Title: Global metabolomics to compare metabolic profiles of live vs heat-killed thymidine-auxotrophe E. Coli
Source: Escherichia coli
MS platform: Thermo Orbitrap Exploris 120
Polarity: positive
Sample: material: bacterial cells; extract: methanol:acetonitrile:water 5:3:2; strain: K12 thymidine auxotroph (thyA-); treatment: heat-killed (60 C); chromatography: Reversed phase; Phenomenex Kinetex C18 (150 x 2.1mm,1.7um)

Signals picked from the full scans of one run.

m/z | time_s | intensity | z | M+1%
98.512 | 1 | 7.1e6 | - | -
89.507 | 2 | 4.4e6 | - | -
90.526 | 2 | 1.7e6 | - | -
98.512 | 2 | 9.1e6 | - | -
89.507 | 2 | 4.1e6 | - | -
90.526 | 2 | 1.7e6 | - | -
99.512 | 2 | 1.1e6 | - | -
89.507 | 3 | 4.1e6 | - | -
98.512 | 4 | 6.5e6 | - | -
98.512 | 4 | 6.4e6 | 1 | 0
89.507 | 4 | 3.9e6 | - | -
98.512 | 5 | 6.0e6 | 1 | 0
89.507 | 5 | 3.7e6 | - | -
84.081 | 6 | 1.3e6 | - | -
89.507 | 6 | 3.4e6 | - | -
99.512 | 6 | 1.5e6 | - | -
90.526 | 7 | 1.7e6 | - | -
89.507 | 8 | 3.6e6 | - | -
90.526 | 8 | 1.6e6 | - | -
84.081 | 8 | 1.1e6 | - | -
98.512 | 9 | 5.4e6 | - | -
99.512 | 9 | 2.0e6 | - | -
110.020 | 10 | 1.4e6 | - | -
111.020 | 10 | 1.3e6 | - | -
98.512 | 10 | 5.5e6 | - | -
89.507 | 10 | 3.5e6 | - | -
98.512 | 11 | 5.6e6 | - | -
89.507 | 11 | 3.4e6 | - | -
99.512 | 11 | 2.0e6 | - | -
84.081 | 11 | 1.2e6 | - | -
99.512 | 13 | 2.0e6 | - | -
90.526 | 13 | 1.6e6 | - | -
111.020 | 13 | 1.3e6 | - | -
98.512 | 13 | 5.3e6 | - | -
89.507 | 13 | 3.3e6 | - | -
90.526 | 14 | 1.7e6 | - | -
110.020 | 14 | 1.5e6 | - | -
84.081 | 14 | 1.5e6 | - | -
111.020 | 15 | 1.3e6 | - | -
90.526 | 15 | 1.5e6 | - | -
98.512 | 16 | 5.5e6 | 1 | 0
89.507 | 16 | 3.3e6 | - | -
90.526 | 16 | 1.7e6 | - | -
110.020 | 16 | 1.5e6 | - | -
98.512 | 16 | 5.4e6 | - | -
110.020 | 17 | 1.4e6 | - | -
90.526 | 17 | 1.6e6 | - | -
84.081 | 18 | 1.5e6 | - | -
99.512 | 19 | 2.0e6 | - | -
111.020 | 19 | 1.2e6 | - | -
98.512 | 19 | 5.5e6 | - | -
84.081 | 19 | 1.5e6 | - | -
89.507 | 21 | 3.3e6 | - | -
98.512 | 21 | 5.3e6 | - | -
90.526 | 21 | 1.7e6 | - | -
110.020 | 21 | 1.4e6 | - | -
98.512 | 22 | 5.3e6 | - | -
89.507 | 22 | 3.2e6 | - | -
98.512 | 22 | 5.5e6 | - | -
90.526 | 22 | 1.7e6 | - | -
182.985 | 22 | 9.5e5 | - | -
98.512 | 23 | 5.3e6 | - | -
89.507 | 23 | 3.1e6 | - | -
110.020 | 23 | 1.4e6 | - | -
90.526 | 23 | 1.7e6 | - | -
111.020 | 23 | 1.1e6 | - | -
84.081 | 24 | 1.7e6 | - | -
90.526 | 24 | 1.6e6 | - | -
84.081 | 25 | 1.6e6 | - | -
98.512 | 26 | 5.1e6 | - | -
98.512 | 26 | 5.3e6 | - | -
89.507 | 26 | 3.1e6 | - | -
99.512 | 28 | 1.6e6 | - | -
90.526 | 28 | 1.6e6 | - | -
111.020 | 28 | 1.1e6 | - | -
90.526 | 30 | 1.7e6 | - | -
98.512 | 30 | 5.4e6 | - | -
89.507 | 30 | 3.0e6 | - | -
110.020 | 30 | 1.4e6 | - | -
89.507 | 30 | 3.0e6 | - | -
111.020 | 30 | 1.0e6 | - | -
98.512 | 32 | 5.1e6 | - | -
89.507 | 32 | 3.0e6 | - | -
111.020 | 32 | 1.2e6 | - | -
99.512 | 32 | 1.8e6 | 1 | 2
111.020 | 33 | 1.2e6 | - | -
90.526 | 33 | 1.9e6 | - | -
158.964 | 35 | 6.9e6 | - | -
702.864 | 35 | 4.8e6 | 1 | 11
770.851 | 35 | 3.7e6 | 1 | 12
838.839 | 35 | 2.8e6 | 1 | 13
668.870 | 35 | 1.5e6 | 1 | 9
736.858 | 35 | 1.4e6 | 1 | 11
804.845 | 35 | 1.0e6 | 1 | 13
226.951 | 35 | 3.2e7 | 1 | 4
430.914 | 35 | 8.1e6 | 1 | 7
158.964 | 35 | 8.0e6 | - | -
362.926 | 35 | 7.5e6 | 1 | 7
498.901 | 35 | 5.9e6 | 1 | 7
634.876 | 35 | 5.1e6 | 1 | 10
566.889 | 35 | 5.1e6 | 1 | 10
294.939 | 35 | 3.1e6 | 1 | 6
242.925 | 35 | 2.5e6 | 1 | 4
906.826 | 35 | 1.7e6 | 1 | 14
446.888 | 35 | 1.0e6 | 1 | 5
90.977 | 35 | 8.7e6 | 1 | 1
84.081 | 35 | 2.8e6 | 1 | 5
202.078 | 35 | 1.1e6 | - | -
84.081 | 36 | 2.5e6 | 1 | 6
172.094 | 36 | 1.1e6 | - | -
164.930 | 37 | 1.1e6 | - | -
205.068 | 37 | 3.5e6 | 1 | 7
98.984 | 37 | 9.9e5 | - | -
306.049 | 37 | 1.0e6 | 1 | 11
84.081 | 37 | 9.9e5 | - | -
89.507 | 38 | 1.2e6 | - | -
330.060 | 39 | 1.9e6 | - | -
346.055 | 39 | 1.2e6 | - | -
98.512 | 40 | 2.8e6 | - | -
89.507 | 40 | 1.5e6 | - | -
90.526 | 40 | 1.1e6 | - | -
90.526 | 40 | 1.0e6 | - | -
110.020 | 42 | 1.2e6 | - | -
99.512 | 43 | 1.2e6 | - | -
98.512 | 43 | 4.8e6 | - | -
89.507 | 43 | 2.8e6 | - | -
110.020 | 44 | 1.6e6 | - | -
89.507 | 45 | 2.9e6 | - | -
111.020 | 45 | 1.1e6 | - | -
98.512 | 45 | 4.7e6 | - | -
89.507 | 46 | 2.9e6 | - | -
90.526 | 46 | 1.8e6 | - | -
111.020 | 46 | 1.1e6 | - | -
98.512 | 46 | 5.0e6 | 1 | 0
172.977 | 46 | 1.7e6 | 1 | 4
99.512 | 46 | 1.4e6 | - | -
89.507 | 47 | 2.7e6 | - | -
98.512 | 50 | 4.9e6 | - | -
84.081 | 50 | 1.0e6 | - | -
99.512 | 51 | 1.3e6 | - | -
98.512 | 51 | 4.9e6 | - | -
89.507 | 52 | 2.8e6 | - | -
90.526 | 52 | 1.6e6 | - | -
98.512 | 52 | 4.9e6 | - | -
110.020 | 53 | 1.4e6 | - | -
89.507 | 53 | 2.8e6 | - | -
84.081 | 54 | 1.3e6 | - | -
98.512 | 55 | 4.7e6 | - | -
98.512 | 57 | 4.8e6 | 1 | 0
99.512 | 57 | 1.3e6 | - | -
89.507 | 57 | 2.9e6 | - | -
84.081 | 57 | 1.4e6 | - | -
110.020 | 57 | 1.4e6 | - | -
110.020 | 59 | 1.4e6 | - | -
99.512 | 59 | 1.1e6 | - | -
110.020 | 60 | 1.5e6 | - | -
84.081 | 60 | 1.5e6 | - | -
111.020 | 60 | 9.5e5 | - | -
98.512 | 61 | 5.1e6 | - | -
89.507 | 61 | 3.0e6 | - | -
90.526 | 61 | 1.8e6 | - | -
84.081 | 62 | 1.5e6 | - | -
99.512 | 62 | 1.2e6 | - | -
89.507 | 63 | 3.0e6 | 1 | 8
84.081 | 63 | 1.5e6 | - | -
98.512 | 64 | 5.0e6 | - | -
99.512 | 65 | 1.2e6 | - | -
84.081 | 66 | 1.6e6 | - | -
99.512 | 66 | 1.1e6 | - | -
98.512 | 66 | 4.9e6 | - | -
89.507 | 66 | 2.9e6 | - | -
90.526 | 66 | 1.7e6 | - | -
98.512 | 67 | 5.0e6 | - | -
89.507 | 68 | 2.9e6 | - | -
90.526 | 68 | 1.7e6 | - | -
90.526 | 69 | 1.7e6 | - | -
110.020 | 69 | 1.4e6 | - | -
90.526 | 70 | 1.7e6 | - | -
90.526 | 70 | 1.8e6 | - | -
90.526 | 71 | 1.6e6 | - | -
98.512 | 71 | 4.9e6 | - | -
110.020 | 71 | 1.4e6 | - | -
158.961 | 72 | 1.2e6 | - | -
89.507 | 72 | 2.9e6 | - | -
90.526 | 72 | 1.6e6 | - | -
99.512 | 72 | 1.1e6 | - | -
90.526 | 73 | 1.6e6 | - | -
110.020 | 73 | 1.4e6 | - | -
110.020 | 75 | 1.4e6 | - | -
98.512 | 75 | 4.9e6 | - | -
99.513 | 76 | 1.1e6 | - | -
89.507 | 76 | 2.7e6 | - | -
89.507 | 77 | 2.9e6 | - | -
98.512 | 79 | 4.9e6 | - | -
89.507 | 79 | 2.8e6 | - | -
99.512 | 79 | 1.1e6 | - | -
90.526 | 80 | 1.6e6 | - | -
98.512 | 81 | 4.9e6 | - | -
89.507 | 82 | 2.8e6 | - | -
99.512 | 82 | 1.1e6 | - | -
98.512 | 82 | 4.6e6 | - | -
84.081 | 83 | 1.6e6 | - | -
98.512 | 83 | 4.9e6 | - | -
89.507 | 84 | 2.8e6 | - | -
99.512 | 84 | 1.1e6 | - | -
98.512 | 84 | 4.7e6 | - | -
90.526 | 84 | 1.6e6 | - | -
84.081 | 84 | 1.5e6 | - | -
98.512 | 85 | 4.6e6 | - | -
99.512 | 85 | 1.1e6 | - | -
98.512 | 86 | 4.7e6 | - | -
98.512 | 86 | 4.3e6 | - | -
84.081 | 86 | 1.3e6 | - | -
110.020 | 87 | 1.2e6 | - | -
89.507 | 87 | 2.6e6 | - | -
90.526 | 87 | 1.7e6 | - | -
84.081 | 87 | 1.4e6 | - | -
110.020 | 88 | 1.2e6 | - | -
99.513 | 88 | 9.7e5 | - | -
90.526 | 88 | 1.6e6 | - | -
98.512 | 89 | 4.6e6 | - | -
89.507 | 91 | 2.5e6 | - | -
89.507 | 91 | 2.5e6 | - | -
99.512 | 91 | 1.1e6 | - | -
90.526 | 91 | 1.5e6 | - | -
98.512 | 93 | 4.4e6 | - | -
89.507 | 93 | 2.5e6 | - | -
84.081 | 93 | 1.4e6 | - | -
110.020 | 93 | 1.3e6 | - | -
89.507 | 94 | 2.3e6 | - | -
98.512 | 95 | 4.4e6 | - | -
90.526 | 95 | 1.4e6 | - | -
99.512 | 95 | 9.8e5 | - | -
90.526 | 96 | 1.4e6 | - | -
99.512 | 97 | 9.9e5 | - | -
110.020 | 97 | 1.2e6 | - | -
89.507 | 99 | 2.4e6 | - | -
110.020 | 99 | 1.5e6 | - | -
89.507 | 99 | 2.7e6 | - | -
810.638 | 100 | 1.6e6 | 3 | 112
110.020 | 101 | 2.6e6 | - | -
89.507 | 102 | 3.1e6 | - | -
98.512 | 103 | 5.7e6 | - | -
110.020 | 103 | 3.7e6 | - | -
98.512 | 104 | 6.0e6 | - | -
291.145 | 104 | 2.5e6 | 1 | 16
99.512 | 106 | 1.1e6 | - | -
89.507 | 106 | 5.1e6 | - | -
171.138 | 107 | 1.0e6 | - | -
330.191 | 107 | 1.4e6 | 1 | 18
307.115 | 107 | 5.9e7 | 1 | 15
591.241 | 107 | 4.0e7 | 1 | 31
165.076 | 107 | 3.1e7 | 1 | 7
285.133 | 107 | 2.5e7 | 1 | 15
121.065 | 107 | 4.4e6 | 1 | 6
129.055 | 107 | 4.3e6 | 1 | 7
147.065 | 107 | 4.2e6 | 1 | 5
302.160 | 107 | 4.1e6 | 1 | 16
312.093 | 107 | 3.2e6 | 2 | 33
454.156 | 107 | 2.7e6 | 2 | 44
323.089 | 107 | 2.2e6 | 1 | 15
65.694 | 107 | 2.2e6 | - | -
387.180 | 107 | 2.0e6 | 1 | 25
623.179 | 107 | 1.8e6 | 1 | 33
260.022 | 107 | 1.6e6 | - | -
202.078 | 107 | 1.2e6 | - | -
183.086 | 107 | 9.5e5 | - | -
190.543 | 107 | 2.1e6 | 2 | 20
84.081 | 107 | 2.1e6 | - | -
213.142 | 108 | 2.9e6 | 1 | 11
110.020 | 108 | 1.1e7 | - | -
98.512 | 108 | 9.3e6 | - | -
267.123 | 109 | 4.3e6 | 1 | 17
249.112 | 109 | 1.1e6 | 1 | 16
98.512 | 109 | 9.5e6 | - | -
102.034 | 109 | 1.2e6 | - | -
113.964 | 110 | 2.1e6 | - | -
98.512 | 110 | 8.8e6 | - | -
89.507 | 110 | 5.6e6 | - | -
112.018 | 110 | 1.7e6 | - | -
98.512 | 110 | 8.7e6 | - | -
111.020 | 110 | 4.3e6 | - | -
89.507 | 111 | 5.6e6 | - | -
110.020 | 111 | 1.2e7 | - | -
111.020 | 111 | 5.1e6 | - | -
110.020 | 111 | 1.2e7 | - | -
99.512 | 111 | 1.1e6 | - | -
110.522 | 112 | 1.2e6 | - | -
98.512 | 112 | 8.2e6 | - | -
154.990 | 112 | 2.4e6 | - | -
182.985 | 112 | 2.0e6 | 1 | 3
110.020 | 113 | 1.3e7 | 1 | 1
111.020 | 113 | 5.5e6 | - | -
109.101 | 113 | 1.7e6 | 1 | 8
99.512 | 113 | 1.1e6 | - | -
110.020 | 114 | 1.2e7 | - | -
111.020 | 114 | 5.6e6 | - | -
89.507 | 114 | 4.4e6 | - | -
98.512 | 115 | 5.3e6 | - | -
274.274 | 116 | 2.0e6 | 1 | 17
110.020 | 118 | 5.7e6 | 1 | 1
98.512 | 118 | 2.5e6 | - | -
110.020 | 119 | 5.3e6 | 1 | 1
295.227 | 119 | 1.0e6 | 1 | 19
427.267 | 120 | 3.0e6 | 1 | 25
353.230 | 120 | 2.6e6 | 1 | 18
331.248 | 120 | 2.4e6 | 1 | 19
112.018 | 121 | 1.2e6 | - | -
228.196 | 121 | 1.0e6 | 1 | 13
740.644 | 122 | 1.5e6 | - | -
414.140 | 123 | 1.6e6 | 2 | 42
800.313 | 123 | 1.5e6 | 2 | 82
471.249 | 123 | 1.2e6 | 1 | 27
387.180 | 123 | 3.7e8 | 1 | 25
404.207 | 123 | 1.6e8 | 1 | 24
409.162 | 123 | 9.6e7 | 1 | 24
790.380 | 123 | 8.1e7 | 1 | 48
489.227 | 123 | 6.6e7 | 1 | 33
795.335 | 123 | 5.3e7 | 1 | 48
432.238 | 123 | 2.8e7 | 1 | 26
267.123 | 123 | 1.7e7 | 1 | 15
369.170 | 123 | 1.1e7 | 1 | 25
430.222 | 123 | 8.2e6 | 1 | 24
281.102 | 123 | 6.5e6 | 1 | 15
105.069 | 123 | 5.2e6 | 1 | 7
165.076 | 123 | 4.9e6 | 1 | 6
121.065 | 123 | 4.3e6 | 1 | 8
87.821 | 123 | 4.2e6 | - | -
455.218 | 123 | 3.8e6 | 1 | 28
285.133 | 123 | 3.1e6 | 1 | 18
88.371 | 123 | 2.8e6 | - | -
249.112 | 123 | 2.2e6 | 1 | 13
87.932 | 123 | 2.0e6 | - | -
147.065 | 123 | 1.8e6 | - | -
263.091 | 123 | 1.2e6 | 1 | 17
88.483 | 123 | 1.2e6 | - | -
383.149 | 123 | 1.1e6 | 1 | 24
129.055 | 123 | 1.1e6 | - | -
96.796 | 123 | 1.1e6 | - | -
607.227 | 123 | 9.6e5 | 2 | 80
105.070 | 123 | 2.8e6 | 1 | 12
113.071 | 123 | 1.8e6 | - | -
124.087 | 123 | 1.8e6 | - | -
812.313 | 123 | 1.0e6 | - | -
202.078 | 123 | 1.7e6 | - | -
415.140 | 123 | 1.1e6 | - | -
331.248 | 124 | 1.8e6 | 1 | 20
353.230 | 124 | 1.8e6 | 1 | 14
739.403 | 124 | 1.3e6 | 1 | 44
811.309 | 124 | 1.9e6 | - | -
105.071 | 124 | 1.8e6 | - | -
371.327 | 124 | 1.1e6 | 1 | 24
812.435 | 125 | 1.5e6 | 1 | 41
113.071 | 125 | 1.5e6 | - | -
158.154 | 125 | 1.2e7 | 1 | 11
105.070 | 125 | 1.1e6 | - | -
425.136 | 126 | 4.3e6 | 1 | 27
85.076 | 126 | 2.8e6 | - | -
124.087 | 126 | 1.6e6 | - | -
448.244 | 126 | 1.0e6 | 1 | 18
426.262 | 127 | 1.2e7 | 1 | 22
111.020 | 127 | 3.0e6 | - | -
838.450 | 127 | 1.1e6 | 1 | 41
437.194 | 127 | 1.1e6 | 1 | 23
311.258 | 127 | 3.1e6 | 1 | 19
546.488 | 127 | 1.1e6 | 1 | 40
130.159 | 127 | 9.6e5 | - | -
113.071 | 128 | 1.6e6 | - | -
446.218 | 128 | 1.4e6 | 1 | 27
85.076 | 128 | 3.2e6 | - | -
83.060 | 128 | 1.9e6 | - | -
795.336 | 128 | 6.7e6 | 1 | 47
903.548 | 129 | 3.6e6 | 1 | 44
179.107 | 129 | 1.1e6 | 1 | 12
452.277 | 129 | 9.8e7 | 1 | 24
474.259 | 129 | 7.1e6 | 1 | 22
458.217 | 130 | 2.5e6 | 1 | 28
463.173 | 130 | 9.7e5 | 1 | 34
69.045 | 130 | 1.2e6 | - | -
486.249 | 130 | 1.1e6 | 1 | 29
379.152 | 130 | 2.3e6 | 1 | 23
237.112 | 130 | 2.0e6 | 1 | 16
496.241 | 130 | 1.2e6 | - | -
740.644 | 131 | 1.9e6 | 1 | 31
124.087 | 132 | 1.9e6 | - | -
738.637 | 132 | 1.6e6 | 1 | 54
718.539 | 132 | 1.0e6 | 1 | 43
326.378 | 132 | 2.0e7 | 1 | 24
386.196 | 132 | 3.1e6 | 1 | 22
414.228 | 132 | 1.7e6 | 1 | 26
391.152 | 132 | 1.1e6 | 1 | 24
111.020 | 132 | 3.1e6 | - | -
195.102 | 133 | 4.9e6 | 1 | 13
110.020 | 133 | 2.1e6 | - | -
130.159 | 133 | 1.2e6 | - | -
466.293 | 133 | 8.2e7 | 1 | 24
111.020 | 133 | 3.3e6 | - | -
325.274 | 133 | 3.0e6 | 1 | 23
931.579 | 133 | 2.6e6 | 1 | 50
130.159 | 133 | 1.2e6 | - | -
